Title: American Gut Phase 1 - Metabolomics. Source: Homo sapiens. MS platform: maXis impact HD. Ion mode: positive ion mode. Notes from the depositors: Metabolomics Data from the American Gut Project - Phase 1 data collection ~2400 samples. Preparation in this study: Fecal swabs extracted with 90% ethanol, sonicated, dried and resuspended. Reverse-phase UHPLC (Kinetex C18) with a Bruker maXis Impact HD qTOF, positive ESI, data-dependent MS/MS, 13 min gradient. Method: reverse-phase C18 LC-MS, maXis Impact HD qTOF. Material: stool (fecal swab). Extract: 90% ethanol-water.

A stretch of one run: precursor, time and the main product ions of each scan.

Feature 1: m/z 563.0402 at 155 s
149.0152 7
239.0952 7
293.0134 100
293.1327 6
294.0128 14
315.1399 7
370.2089 6
410.0253 7
433.5299 8
481.2593 27

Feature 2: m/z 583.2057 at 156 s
281.0758 12
348.0585 9
376.1717 10
409.1756 9
432.0113 9
483.2824 9
533.0128 8
558.0271 14
571.4758 8
583.1986 100

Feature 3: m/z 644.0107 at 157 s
471.9261 7
512.1849 9
527.0424 9
550.2767 7
625.2679 9
625.3212 7
640.3118 8
641.2413 11
642.2536 7
644.0121 100

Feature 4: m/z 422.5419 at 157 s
131.0035 39
149.0112 100
156.0239 25
167.0267 59
247.9434 28
309.9636 28
361.1217 28
363.1635 42
377.0130 42
403.1480 28

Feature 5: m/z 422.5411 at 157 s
131.0023 63
132.0369 34
149.0126 90
247.9357 31
269.9346 34
287.9449 36
328.9637 37
363.1649 41
376.7403 35
377.0164 100

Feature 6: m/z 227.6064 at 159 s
143.0013 20
145.0165 24
148.0581 20
161.0654 39
163.0266 21
181.9515 14
183.0781 78
189.0421 25
205.0913 100
207.0553 75

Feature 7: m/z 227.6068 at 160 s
127.0525 14
139.0535 34
161.0672 21
181.0414 15
183.0812 33
189.0422 26
196.0879 17
205.0915 100
207.0544 62
225.0650 28

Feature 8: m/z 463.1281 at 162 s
205.0180 37
223.0284 71
241.0379 86
259.0494 15
279.0557 16
297.0653 100
298.0668 14
315.0752 65
316.0807 13
407.1877 9

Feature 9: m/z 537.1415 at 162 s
187.0052 14
205.0180 36
223.0291 65
224.0319 12
241.0387 100
259.0489 13
371.0801 52
372.0859 16
389.0907 55
390.0946 19

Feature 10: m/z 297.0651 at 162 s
205.0198 15
223.0291 100
224.0301 14
233.0163 11
241.0400 79
242.0444 23
281.0514 11
283.0656 11
295.1570 13
297.0628 20

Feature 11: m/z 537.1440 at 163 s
205.0192 25
223.0283 52
226.0308 15
241.0393 100
259.0506 19
371.0746 58
372.0849 19
389.0923 64
479.2527 11
495.5801 12

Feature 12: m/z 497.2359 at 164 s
87.0424 4
149.0150 2
202.0347 3
242.0584 2
297.0576 2
392.1621 2
431.3966 2
495.0566 2
495.2427 77
497.2369 100

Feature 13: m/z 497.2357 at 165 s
495.2408 93
497.2373 100

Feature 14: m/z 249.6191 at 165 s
145.0177 11
161.0652 62
163.0278 34
181.0384 11
183.0792 23
189.0438 28
205.0899 62
207.0553 71
227.1047 100
233.0714 43

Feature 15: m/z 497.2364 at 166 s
437.2350 9
495.2413 100
497.2357 40

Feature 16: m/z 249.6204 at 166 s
161.0631 20
181.0409 20
183.0780 24
189.0457 22
205.0891 28
207.0555 60
208.0580 16
218.0966 17
227.1063 100
233.0721 31

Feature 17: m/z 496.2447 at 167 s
437.2360 32
438.2440 6
496.2444 100

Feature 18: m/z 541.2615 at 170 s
83.0135 2
151.0445 1
155.0911 2
223.0670 2
236.0859 2
415.0033 2
451.2115 2
495.2404 2
539.2674 60
541.2625 100

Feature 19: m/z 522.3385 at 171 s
89.0594 49
133.0858 54
177.1116 24
221.1408 8
265.1646 4
503.3065 100
504.3097 24
505.3167 5
520.3322 87
522.3369 5

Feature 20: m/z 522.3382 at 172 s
89.0593 50
133.0856 54
177.1125 19
221.1382 7
283.1773 4
459.2779 4
503.3065 100
504.3084 27
505.3172 5
520.3323 84

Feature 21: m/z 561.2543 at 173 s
117.0562 70
130.9968 94
172.9983 64
173.0367 72
235.0112 72
415.0871 79
465.1042 100
475.5660 96
496.7811 72
559.2814 70

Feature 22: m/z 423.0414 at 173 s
131.0026 40
149.0103 81
167.0203 60
194.1155 50
245.9347 39
287.9449 40
311.9585 41
355.2176 47
376.8543 41
377.0210 100

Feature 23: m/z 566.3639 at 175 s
89.0594 31
133.0856 44
134.0892 3
177.1107 21
503.3086 3
547.3328 69
548.3378 18
549.3395 5
564.3596 100
566.3649 5

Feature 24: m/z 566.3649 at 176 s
87.0433 3
89.0593 42
133.0857 38
177.1118 15
221.1374 4
547.3327 71
548.3357 19
549.3380 4
564.3595 100
566.3649 6

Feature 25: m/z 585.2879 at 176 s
525.2896 7
583.2931 100
585.2895 71

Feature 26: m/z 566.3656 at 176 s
87.0437 4
89.0592 44
133.0855 39
177.1131 15
221.1378 5
547.3314 67
548.3352 18
549.3377 4
564.3594 100
566.3676 7

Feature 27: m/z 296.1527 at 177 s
110.0693 6
133.0908 12
161.0649 6
163.0561 6
205.2451 6
242.8873 6
264.1295 5
273.1275 5
294.1357 5
296.1547 100

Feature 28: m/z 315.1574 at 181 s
163.0270 6
188.1039 5
189.0440 8
207.0550 8
233.0715 6
251.0817 11
271.1355 7
277.0899 6
293.1440 14
315.1569 100

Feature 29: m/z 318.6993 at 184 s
80.0546 19
89.0595 94
90.0616 11
102.0667 19
124.0810 20
133.0855 100
146.0936 16
155.1007 28
177.1120 48
221.1399 11

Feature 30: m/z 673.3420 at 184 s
140.0689 2
272.0817 2
293.1110 2
413.1587 2
426.4101 2
464.2503 2
469.4184 2
548.9166 2
671.3427 47
673.3378 100
